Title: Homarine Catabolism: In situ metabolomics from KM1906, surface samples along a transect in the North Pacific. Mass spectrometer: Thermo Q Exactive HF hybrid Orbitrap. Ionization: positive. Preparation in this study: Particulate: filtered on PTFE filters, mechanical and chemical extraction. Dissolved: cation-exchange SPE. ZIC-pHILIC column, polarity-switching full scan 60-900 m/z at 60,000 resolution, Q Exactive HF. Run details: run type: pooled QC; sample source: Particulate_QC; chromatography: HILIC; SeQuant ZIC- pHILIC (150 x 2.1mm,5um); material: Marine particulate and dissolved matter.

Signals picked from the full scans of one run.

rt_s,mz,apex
4,214.090,8.6e7
4,158.027,8.0e6
4,231.116,6.7e6
4,141.001,2.8e6
4,95.050,1.9e6
4,60.045,1.6e6
4,61.040,1.5e6
4,212.074,1.4e6
4,228.069,7.4e5
4,210.059,5.5e5
4,77.039,5.5e5
4,105.045,2.8e5
5,74.097,1.4e8
5,113.108,7.8e7
5,139.123,4.2e7
5,72.082,3.5e7
5,123.041,3.0e7
5,96.081,1.9e7
5,88.076,1.8e7
5,132.102,1.4e7
5,114.092,1.0e7
5,116.107,8.9e6
5,98.097,7.1e6
5,100.113,6.4e6
5,94.046,5.1e6
5,112.076,4.8e6
5,70.066,4.6e6
5,124.041,3.7e6
5,181.031,3.7e6
5,131.118,3.1e6
5,97.077,2.5e6
5,130.087,2.5e6
5,158.015,1.9e6
5,225.021,1.7e6
5,155.982,1.3e6
5,173.129,1.2e6
5,224.037,1.0e6
5,259.148,9.9e5
5,101.026,9.0e5
5,86.061,8.9e5
5,90.092,8.5e5
5,95.044,8.1e5
5,144.139,7.4e5
5,94.546,7.3e5
5,142.123,6.9e5
5,142.052,6.7e5
5,142.002,6.4e5
5,160.013,5.9e5
5,318.113,4.7e5
5,118.123,4.7e5
5,102.092,3.9e5
5,119.069,2.8e5
6,164.067,6.6e6
6,141.051,4.9e6
6,85.077,1.1e6
6,94.066,7.6e5
6,165.067,7.5e5
6,80.050,6.1e5
6,122.007,4.0e5
6,102.034,2.6e5
6,438.193,2.6e5
7,93.022,4.3e5
8,89.108,5.1e5
8,383.400,3.3e5
9,324.077,1.2e6
9,397.167,5.9e5
9,339.265,5.3e5
10,520.356,2.7e5
11,194.085,5.6e5
21,341.104,1.3e6
22,259.148,3.2e5
22,369.135,2.7e5
23,309.041,6.3e5
23,100.076,5.0e5
24,296.046,9.1e6
28,269.035,9.6e5
38,297.050,4.0e5
74,87.092,3.9e5
90,273.185,4.3e5
90,336.254,2.6e5
91,352.249,3.8e5
91,380.280,3.7e5
91,321.243,3.3e5
93,339.253,3.1e5
94,358.259,4.9e5
96,293.211,3.1e5
100,311.222,9.9e5
102,259.148,3.6e5
102,330.228,2.8e5
103,107.071,3.5e5
103,370.259,2.7e5
103,163.133,3.2e6
103,180.160,6.1e5
105,279.171,4.2e5
106,245.186,8.8e5
106,520.334,4.2e5
107,171.149,4.3e5
109,198.185,1.4e6
109,476.307,9.5e5
109,196.170,3.9e5
110,432.281,1.5e6
110,172.133,2.8e5
111,226.180,7.9e5
111,244.191,5.8e5
111,289.249,3.3e5
112,388.254,2.1e6
112,184.170,4.6e5
112,265.155,3.1e5
113,263.143,3.6e5
114,75.100,2.5e5
116,344.228,2.1e6
116,231.171,9.7e5
116,327.202,2.9e5
118,300.202,1.3e6
118,283.175,6.5e5
124,239.149,1.5e6
124,256.176,5.4e5
129,217.155,2.7e5
130,195.123,3.3e6
130,114.092,2.3e6
130,212.149,4.6e5
134,202.180,1.2e6
134,295.166,3.4e5
134,183.102,3.0e5
135,229.155,3.2e5
136,239.139,9.8e5
136,227.176,6.8e5
136,284.197,6.7e5
136,237.124,6.4e5
136,178.086,3.8e5
137,151.097,3.2e6
137,203.139,2.3e6
137,182.118,1.3e6
137,168.123,1.2e6
137,100.076,6.8e5
137,233.150,6.8e5
137,284.150,3.9e5
137,89.060,3.2e5
137,281.150,2.6e5
138,247.167,2.3e6
138,124.087,2.3e6
138,314.185,3.6e5
138,200.128,3.2e5
138,189.124,3.0e5
138,86.061,2.7e5
139,170.118,3.8e5
139,188.128,3.1e5
140,125.038,3.0e5
140,124.041,2.6e5
141,62.061,3.5e5
143,125.071,4.6e5
143,298.097,2.7e5
144,86.061,3.0e5
145,118.087,7.8e5
150,79.022,4.1e5
151,144.982,9.1e5
151,353.936,3.4e5
154,260.113,3.0e6
158,72.081,5.1e5
158,112.062,2.6e5
159,123.056,4.7e5
159,100.076,3.1e5
163,92.037,1.1e6
171,116.107,3.1e5
203,121.040,2.9e5
203,189.123,2.6e5
204,116.107,3.0e5
207,121.040,3.1e5
208,367.094,7.5e5
212,171.084,1.5e6
212,153.074,7.2e5
216,136.062,2.2e6
216,125.071,2.6e5
217,252.109,8.5e6
217,124.040,2.1e6
224,100.076,3.0e5
225,150.113,5.4e5
228,181.127,3.1e5
229,260.161,2.6e5
230,214.065,6.5e5
233,116.107,2.9e5
237,104.071,1.7e6
262,383.153,3.8e5
273,563.143,4.3e5
273,116.107,3.0e5
274,273.089,2.9e6
274,125.071,2.5e5
276,518.085,3.2e5
277,268.104,2.2e7
277,269.101,2.8e5
278,274.093,3.3e5
282,115.123,3.0e5
284,94.046,4.8e5
285,276.196,8.5e5
285,181.102,3.2e5
285,116.107,2.8e5
288,137.059,3.0e5
289,136.062,1.6e7
290,386.043,5.1e5
290,431.101,3.0e5
296,111.092,4.0e5
296,116.107,3.0e5
308,166.086,2.0e6
308,96.081,3.2e5
309,120.081,1.7e6
310,62.061,3.1e5
317,126.066,2.8e5
320,90.092,6.8e5
321,196.083,9.0e5
322,88.076,6.0e5
325,94.066,4.1e5
325,97.084,3.4e5
326,166.072,2.8e5
327,140.059,2.8e5
328,154.053,1.9e6
329,92.037,1.2e6
329,83.061,1.1e6
329,199.111,5.6e5
334,97.084,7.7e5
337,98.091,2.8e5
337,196.108,1.5e6
337,94.066,1.3e6
338,199.127,1.5e6
338,97.084,1.1e6
338,140.068,5.1e5
340,138.055,1.5e8
340,141.074,1.3e8
340,142.080,4.0e7
340,200.134,4.7e5
341,139.052,6.7e5
342,174.022,2.0e6
343,119.061,2.6e5
346,118.123,3.1e5
348,83.061,1.1e6
348,97.084,8.5e5
354,72.081,3.4e5
355,207.124,6.7e5
356,61.040,6.8e5
357,158.118,2.5e5
358,92.037,1.1e6
364,116.107,2.9e5
389,182.104,4.8e5
390,247.167,6.4e5
390,125.071,2.9e5
392,111.092,3.4e5
393,137.046,5.9e6
396,150.077,4.2e5
396,138.049,3.2e5
398,232.118,9.5e5
405,228.098,1.2e6
405,455.189,9.8e5
405,113.054,4.0e5
405,130.159,3.4e5
406,86.097,7.0e5
409,144.102,5.2e6
410,212.139,2.6e6
410,168.150,8.9e5
410,133.105,5.8e5
410,77.080,4.6e5
412,141.074,3.4e5
415,132.102,9.4e6
416,127.073,1.3e6
416,72.081,3.3e5
417,111.092,3.4e5
417,76.076,2.1e7
417,344.139,4.8e5
417,84.127,3.1e5
418,160.201,1.6e6
418,286.148,6.7e5
418,124.087,6.6e5
418,151.144,4.1e5
419,184.064,5.9e5
420,85.133,3.8e7
420,66.116,2.4e6
420,68.130,1.0e6
420,393.166,2.5e5
421,169.257,1.6e6
421,118.052,3.7e5
422,285.145,4.6e6
422,410.181,5.3e5
422,419.238,4.1e5
425,117.049,2.0e7
425,112.051,9.6e6
425,228.092,1.0e6
426,233.090,1.1e6
426,92.037,9.1e5
426,116.052,4.7e5
427,157.097,1.9e6
428,88.076,5.7e5
428,141.031,4.2e5
428,206.139,2.9e5
429,153.077,1.4e6
429,361.161,3.2e5
430,106.087,3.4e5
430,133.032,3.0e5
431,150.058,1.1e6
431,162.113,9.8e5
431,125.038,4.9e5
431,160.097,2.9e5
432,152.071,1.3e6
433,136.051,3.4e5
434,133.099,8.4e5
434,87.094,3.4e5
437,62.061,5.6e5
437,164.057,3.8e5
438,94.046,1.2e6
440,92.037,9.5e5
441,86.061,2.9e5
443,181.011,6.3e7
443,180.008,1.2e6
443,111.092,4.3e5
444,179.005,7.4e5
444,189.123,4.3e5
448,115.123,3.2e5
450,141.066,3.1e6
450,123.103,3.6e5
451,118.086,3.5e8
451,124.100,4.0e7
451,176.139,1.6e6
451,94.046,1.4e6
451,119.084,1.3e6
451,123.097,1.2e6
451,235.165,4.3e5
451,118.420,3.7e5
451,117.754,3.7e5
453,118.154,4.4e5
453,82.014,3.6e5
453,142.069,2.6e5
454,120.091,1.7e6
454,118.020,3.5e5
454,204.123,1.7e6
454,120.093,4.7e5
455,188.071,3.7e5
459,190.107,7.2e5
459,141.074,2.6e5
460,205.097,3.2e5
460,242.150,3.2e5
461,268.104,9.0e5
462,97.992,4.6e5
463,152.057,3.2e6
465,137.046,3.5e6
466,269.088,8.0e5
468,139.050,2.8e5
470,139.143,4.1e5
473,160.097,7.6e5
481,112.062,2.8e5
482,201.025,4.6e5
483,138.055,3.1e7
486,175.108,2.4e6
486,227.980,7.6e5
486,158.081,9.7e5
486,186.954,3.5e5
486,184.956,3.2e5
488,94.066,3.6e5
490,348.149,7.8e5
490,176.128,6.3e5
493,347.145,5.0e6
496,112.051,1.7e6
496,225.982,7.4e5
496,61.040,3.3e5
497,244.093,7.8e5
497,122.081,2.5e6
497,114.092,6.9e5
498,143.082,3.7e6
498,104.071,2.4e6
498,171.113,1.2e6
498,141.051,8.7e5
498,125.038,7.0e5
498,113.108,6.7e5
498,166.065,4.0e5
499,97.077,2.6e5
500,97.992,6.5e5
502,139.018,7.9e5
502,170.118,5.0e5
502,185.092,4.6e5
502,165.067,3.0e5
504,209.084,4.8e5
505,176.092,8.8e5
505,122.035,2.6e5
507,141.031,2.7e5
508,162.113,2.3e7
508,164.067,2.6e6
508,124.087,5.7e5
508,197.115,3.7e5
508,141.000,3.4e5
508,221.084,3.2e5
508,152.057,2.6e7
508,155.054,1.3e7
508,123.041,5.0e6
508,118.065,1.4e6
508,149.023,6.3e5
508,97.992,6.3e5
508,72.081,5.6e5
508,153.054,4.9e5
508,177.036,4.5e5
508,147.047,2.9e5
508,75.056,2.8e5
508,135.030,2.6e5
510,174.039,9.0e5
511,285.145,5.1e6
